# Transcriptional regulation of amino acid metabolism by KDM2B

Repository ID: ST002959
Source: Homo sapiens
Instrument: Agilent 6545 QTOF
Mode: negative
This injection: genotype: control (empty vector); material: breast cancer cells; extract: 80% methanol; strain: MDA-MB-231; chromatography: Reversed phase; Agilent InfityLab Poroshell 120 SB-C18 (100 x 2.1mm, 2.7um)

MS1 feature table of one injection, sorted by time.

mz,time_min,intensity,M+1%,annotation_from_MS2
148.949,0.99,1.2e6,14,
168.835,0.99,4.2e5,-,
174.955,1.00,3.6e6,-,
386.939,1.00,2.0e6,42,
288.937,1.00,2.0e6,14,
188.988,1.00,1.4e6,-,
402.918,1.00,9.3e5,31,
262.930,1.00,6.6e5,27,
218.999,1.00,6.4e5,11,
170.832,1.00,6.2e5,5,
158.978,1.01,2.0e7,11,
272.959,1.01,8.0e6,26,
130.982,1.01,2.5e6,13,
340.946,1.02,1.4e6,28,
356.924,1.02,5.8e5,-,
226.965,1.04,5.0e6,11,
408.933,1.04,1.1e6,35,
544.909,1.04,8.2e5,37,
476.922,1.04,8.1e5,36,
612.897,1.04,7.2e5,37,
242.943,1.04,6.0e5,-,
310.931,1.04,4.7e5,-,
362.941,1.05,5.7e6,17,
294.954,1.05,4.6e6,13,
430.929,1.05,2.4e6,18,
498.917,1.05,1.9e6,22,
566.902,1.05,1.9e6,22,
142.995,1.05,1.8e6,-,
634.890,1.05,1.5e6,25,
702.879,1.05,1.2e6,27,
173.005,1.05,6.3e5,-,
378.918,1.05,5.3e5,-,
514.891,1.05,4.4e5,-,
680.883,1.05,4.3e5,39,
582.880,1.05,4.2e5,20,
446.905,1.05,3.7e5,-,
278.971,1.06,8.0e5,-,
770.867,1.06,7.7e5,34,
346.958,1.06,7.4e5,-,
414.946,1.06,6.7e5,-,
482.933,1.06,5.8e5,-,
550.922,1.06,5.3e5,-,
838.853,1.06,5.0e5,43,
679.881,1.06,4.6e5,-,
849.849,1.06,3.8e5,-,
210.983,1.06,3.7e5,-,
316.948,1.07,1.8e7,6,
248.960,1.07,1.8e7,5,
384.936,1.07,1.4e7,7,
452.923,1.07,1.3e7,8,
520.911,1.07,1.1e7,9,
588.900,1.07,9.2e6,12,
656.886,1.07,7.6e6,10,
724.873,1.07,5.8e6,12,
792.861,1.07,4.1e6,12,
860.845,1.07,2.4e6,20,
690.879,1.07,1.6e6,-,
928.835,1.07,1.4e6,19,
536.885,1.07,1.3e6,-,
468.897,1.07,1.2e6,-,
604.872,1.07,1.2e6,-,
400.909,1.07,1.0e6,-,
672.861,1.07,1.0e6,-,
740.846,1.07,1.0e6,-,
332.922,1.07,8.9e5,-,
808.832,1.07,6.4e5,-,
698.867,1.07,5.7e5,21,
747.871,1.07,5.6e5,55,
781.865,1.07,5.4e5,-,
713.877,1.07,5.3e5,-,
876.822,1.07,5.2e5,13,
618.910,1.07,4.9e5,-,
564.904,1.07,4.7e5,-,
112.984,1.08,4.1e7,2,
180.972,1.08,8.5e6,3,
338.989,1.08,7.6e6,6,
360.971,1.08,2.0e6,-,
428.958,1.08,1.4e6,-,
402.881,1.08,6.9e5,-,
264.934,1.08,5.8e5,-,
176.935,1.09,1.1e7,-,
254.926,1.09,6.5e6,-,
300.932,1.09,2.6e6,-,
198.917,1.09,2.0e6,-,
266.905,1.09,1.8e6,-,
96.968,1.11,5.8e7,-,
164.956,1.11,1.8e7,-,
232.945,1.11,6.1e6,-,
284.916,1.11,4.7e6,-,
194.946,1.11,4.7e6,-,
142.974,1.11,1.6e6,-,
238.931,1.11,1.6e6,-,
98.972,1.11,5.4e5,-,
102.955,1.12,1.3e7,1,
216.928,1.12,8.9e6,-,
222.915,1.12,4.5e6,-,
342.874,1.12,1.9e6,-,
302.857,1.12,1.6e6,-,
224.913,1.12,1.4e6,-,
228.902,1.12,1.3e6,-,
456.847,1.12,1.1e6,-,
230.899,1.12,9.1e5,-,
246.895,1.12,8.2e5,-,
132.945,1.12,8.1e5,-,
304.854,1.12,8.1e5,-,
362.813,1.12,8.0e5,-,
360.815,1.12,7.1e5,-,
410.862,1.12,5.0e5,-,
256.877,1.12,4.7e5,-,
234.869,1.13,2.9e6,-,
236.866,1.13,1.9e6,-,
292.827,1.13,1.2e6,-,
294.824,1.13,1.1e6,-,
340.830,1.13,9.7e5,-,
420.771,1.13,5.8e5,-,
410.742,1.14,1.6e6,-,
468.701,1.14,1.2e6,27,
466.704,1.14,4.3e5,-,
439.723,1.14,3.7e5,-,
94.924,1.18,6.2e7,-,
278.830,1.18,6.1e6,-,
276.832,1.18,4.4e6,-,
218.873,1.18,3.2e6,-,
220.871,1.18,3.1e6,-,
336.788,1.18,3.0e6,-,
280.827,1.18,2.6e6,-,
108.900,1.18,1.9e6,-,
160.914,1.18,1.9e6,-,
338.786,1.18,1.9e6,-,
334.791,1.18,1.7e6,-,
394.747,1.18,1.6e6,-,
452.706,1.18,1.6e6,-,
396.745,1.18,1.4e6,-,
454.704,1.18,1.4e6,-,
162.911,1.18,1.3e6,-,
110.898,1.18,1.2e6,-,
512.663,1.18,1.1e6,-,
510.665,1.18,1.0e6,-,
344.730,1.18,8.6e5,-,
568.624,1.18,7.2e5,-,
226.816,1.18,6.7e5,-,
566.628,1.18,4.3e5,-,
628.581,1.18,3.9e5,-,
92.927,1.20,8.9e7,-,
268.801,1.20,1.6e7,-,
152.882,1.20,1.1e7,-,
270.798,1.20,1.0e7,-,
150.886,1.20,1.0e7,-,
266.804,1.20,1.0e7,-,
210.842,1.20,7.4e6,-,
208.844,1.20,5.8e6,-,
326.760,1.20,5.3e6,-,
324.762,1.20,3.0e6,-,
384.718,1.20,3.0e6,-,
444.674,1.20,2.9e6,-,
502.634,1.20,2.7e6,-,
442.677,1.20,2.5e6,-,
560.592,1.20,2.2e6,-,
284.775,1.20,2.2e6,-,
562.589,1.20,2.0e6,-,
500.636,1.20,1.8e6,-,
558.595,1.20,1.5e6,-,
286.772,1.20,1.3e6,-,
382.722,1.20,1.3e6,-,
282.778,1.20,1.2e6,-,
352.784,1.20,1.1e6,-,
392.752,1.20,1.0e6,-,
342.734,1.20,9.9e5,-,
528.656,1.20,9.7e5,-,
470.698,1.20,9.4e5,-,
564.585,1.20,9.3e5,-,
408.745,1.20,9.3e5,-,
440.679,1.20,9.3e5,-,
618.551,1.20,9.1e5,-,
526.659,1.20,8.6e5,-,
460.648,1.20,8.5e5,-,
350.786,1.20,8.3e5,-,
518.607,1.20,8.0e5,-,
576.565,1.20,7.6e5,-,
586.615,1.20,7.6e5,-,
578.563,1.20,7.6e5,-,
620.547,1.20,7.4e5,-,
794.425,1.20,7.0e5,-,
400.692,1.20,6.8e5,-,
584.619,1.20,6.3e5,-,
498.639,1.20,6.2e5,-,
544.627,1.20,6.2e5,-,
458.651,1.20,6.1e5,-,
486.667,1.20,6.1e5,-,
796.420,1.20,6.0e5,-,
574.568,1.20,5.8e5,-,
792.426,1.20,5.6e5,-,
520.604,1.20,5.6e5,-,
644.575,1.20,5.5e5,-,
515.646,1.20,5.5e5,-,
224.819,1.20,5.4e5,-,
485.667,1.20,5.2e5,-,
616.553,1.20,4.9e5,-,
676.509,1.20,4.8e5,27,
516.611,1.20,4.8e5,-,
556.597,1.20,4.4e5,-,
810.398,1.20,4.4e5,-,
542.632,1.20,4.3e5,-,
646.572,1.20,4.2e5,-,
642.577,1.20,4.1e5,-,
166.860,1.20,4.0e5,-,
798.417,1.20,3.9e5,-,
545.622,1.20,3.9e5,-,
399.727,1.20,3.9e5,-,
472.695,1.20,3.7e5,-,
388.759,1.21,3.1e6,-,
506.675,1.21,9.5e5,-,
459.819,1.21,5.5e5,-,
484.671,1.21,5.3e5,-,
397.731,1.21,5.0e5,-,
436.852,1.21,4.1e5,-,
272.843,1.22,5.2e6,-,
330.802,1.22,4.0e6,-,
285.942,1.22,1.2e6,-,
203.020,1.22,1.2e6,-,
181.965,1.22,1.2e6,-,
260.979,1.22,1.1e6,-,
401.859,1.22,1.0e6,-,
450.760,1.22,9.4e5,-,
262.976,1.22,7.3e5,-,
399.862,1.22,6.8e5,-,
343.901,1.22,6.3e5,-,
320.934,1.22,5.7e5,-,
341.903,1.22,5.5e5,-,
318.938,1.22,5.4e5,-,
393.908,1.22,5.0e5,-,
288.817,1.22,4.8e5,-,
333.953,1.22,4.4e5,-,
319.922,1.22,4.4e5,-,
521.818,1.22,4.2e5,-,
183.962,1.22,4.0e5,-,
321.918,1.22,3.7e5,-,
215.032,1.23,6.6e7,7,
145.061,1.23,1.2e7,-,
212.886,1.23,9.5e6,-,
124.006,1.23,4.2e6,-,
225.986,1.23,4.2e6,6,
168.042,1.23,2.2e6,-,
283.945,1.23,1.9e6,-,
132.029,1.23,1.9e6,-,
261.963,1.23,1.2e6,-,
248.863,1.23,1.1e6,-,
250.861,1.23,1.1e6,-,
181.038,1.23,9.9e5,-,
403.904,1.23,9.5e5,-,
263.960,1.23,9.3e5,-,
220.032,1.23,8.5e5,-,
118.050,1.23,8.3e5,-,
80.973,1.23,7.4e5,-,
405.901,1.23,6.9e5,-,
179.055,1.23,5.1e5,-,
395.953,1.23,4.7e5,-,
463.860,1.23,4.4e5,-,
301.925,1.23,4.1e5,-,
337.995,1.23,4.0e5,-,
146.045,1.24,7.6e7,6,
154.927,1.24,2.6e7,-,
204.004,1.24,9.6e6,-,
156.924,1.24,9.0e6,-,
128.034,1.24,3.5e6,5,
102.055,1.24,3.3e6,5,
206.001,1.24,3.1e6,-,
126.904,1.24,2.5e6,-,
334.843,1.24,1.8e6,-,
345.945,1.24,1.4e6,5,
136.916,1.24,1.4e6,-,
323.963,1.24,1.3e6,6,
292.072,1.24,1.0e6,-,
280.036,1.24,1.0e6,-,
381.922,1.24,7.6e5,-,
170.901,1.24,6.6e5,-,
310.864,1.24,6.0e5,-,
219.045,1.24,5.9e5,-,
187.037,1.24,5.4e5,-,
383.919,1.24,5.2e5,-,
243.038,1.24,5.2e5,-,
265.021,1.24,5.0e5,-,
228.860,1.24,4.0e5,-,
96.968,1.25,8.0e7,0,
132.945,1.25,1.6e7,-,
194.946,1.25,1.5e7,-,
216.928,1.25,1.2e7,-,
135.029,1.25,8.9e6,4,C4H7O5-
266.005,1.25,8.1e6,5,
274.887,1.25,6.2e6,-,
244.022,1.25,5.1e6,-,
336.888,1.25,3.9e6,-,
385.964,1.25,2.3e6,6,
363.982,1.25,2.3e6,-,
394.846,1.25,2.2e6,-,
276.884,1.25,2.1e6,-,
434.865,1.25,2.0e6,-,
287.987,1.25,1.8e6,-,
277.033,1.25,1.5e6,-,
252.905,1.25,1.3e6,-,
142.974,1.25,1.0e6,-,
443.923,1.25,9.9e5,-,
452.804,1.25,9.6e5,-,
505.923,1.25,8.7e5,-,
396.842,1.25,7.8e5,-,
326.109,1.25,7.4e5,-,
407.946,1.25,7.3e5,-,
334.991,1.25,6.6e5,-,
483.940,1.25,6.3e5,-,
576.805,1.25,6.3e5,-,
454.802,1.25,5.8e5,-,
307.115,1.25,5.3e5,-,
354.072,1.25,5.2e5,-,
232.902,1.25,5.0e5,-,
312.861,1.25,4.8e5,-,
245.043,1.25,4.6e5,-,
396.992,1.25,4.6e5,-,
254.902,1.25,3.9e5,-,
314.905,1.26,5.4e6,-,
412.883,1.26,1.5e6,-,
292.923,1.26,1.5e6,-,
456.846,1.26,1.4e6,-,
198.917,1.26,1.2e6,-,
554.824,1.26,6.9e5,-,
514.805,1.26,5.5e5,-,
532.841,1.26,5.3e5,-,
196.842,1.26,4.7e5,-,
184.985,1.27,1.2e6,5,
195.991,1.27,7.2e5,-,
308.099,1.30,2.1e6,13,
84.950,1.30,1.9e6,-,
130.061,1.30,4.4e5,-,
256.059,1.31,6.1e6,9,
82.953,1.31,4.4e6,-,
197.807,1.32,1.7e6,-,
195.810,1.32,1.3e6,-,
166.974,1.32,1.0e6,-,
199.804,1.32,8.9e5,-,
304.045,1.32,8.2e5,7,
190.071,1.32,4.3e5,-,
168.990,1.33,1.3e6,-,
207.007,1.33,1.1e6,-,
402.012,1.33,9.6e5,-,
160.060,1.33,9.1e5,-,
160.841,1.33,8.2e5,-,
402.995,1.34,3.2e6,10,
338.988,1.34,2.4e6,7,C6H13O12P2-
162.838,1.34,8.7e5,-,
213.010,1.34,4.1e5,-,
726.034,1.36,7.6e5,23,
748.017,1.36,6.8e5,21,
360.971,1.36,5.3e5,9,
606.075,1.37,1.9e7,20,
628.057,1.37,5.0e6,18,
686.017,1.37,1.4e6,24,
743.974,1.37,4.9e5,29,
347.075,1.38,6.4e5,11,
218.066,1.40,5.0e5,-,
105.018,1.41,3.6e6,2,
483.981,1.41,3.5e6,11,
448.004,1.41,2.6e6,10,
545.982,1.41,1.2e6,12,
299.037,1.41,6.2e5,-,
579.029,1.41,6.1e5,-,
236.023,1.41,4.8e5,-,
515.991,1.41,3.7e5,20,
426.023,1.43,8.3e7,11,
558.064,1.43,4.8e6,17,C15H22N5O14P2-
322.044,1.43,2.4e6,-,
853.053,1.43,2.3e6,27,
494.009,1.43,1.8e6,14,
875.033,1.43,1.5e6,27,
523.999,1.43,1.4e6,10,
199.000,1.43,1.2e6,-,
166.017,1.43,1.1e6,-,
897.013,1.43,9.0e5,21,
175.035,1.43,8.8e5,-,
158.925,1.43,5.3e5,-,
625.946,1.43,4.8e5,-,
955.002,1.43,4.1e5,22,
933.018,1.43,4.0e5,37,
749.076,1.43,3.9e5,-,
505.988,1.44,1.8e7,11,
869.049,1.44,6.9e5,24,
891.031,1.44,4.9e5,25,
133.013,1.45,1.4e8,5,
442.018,1.45,1.2e7,12,
115.002,1.45,7.9e6,-,
275.022,1.45,2.7e6,10,
582.027,1.45,2.1e6,13,
196.027,1.45,1.7e6,6,
89.023,1.45,1.1e6,-,
742.067,1.45,8.4e5,23,
274.025,1.45,7.2e5,-,
217.016,1.45,6.4e5,-,
464.000,1.45,5.2e5,11,
267.036,1.45,4.2e5,-,
323.029,1.46,1.1e7,10,
289.017,1.46,3.9e6,8,C8H10NaO10-
190.972,1.46,2.6e6,-,
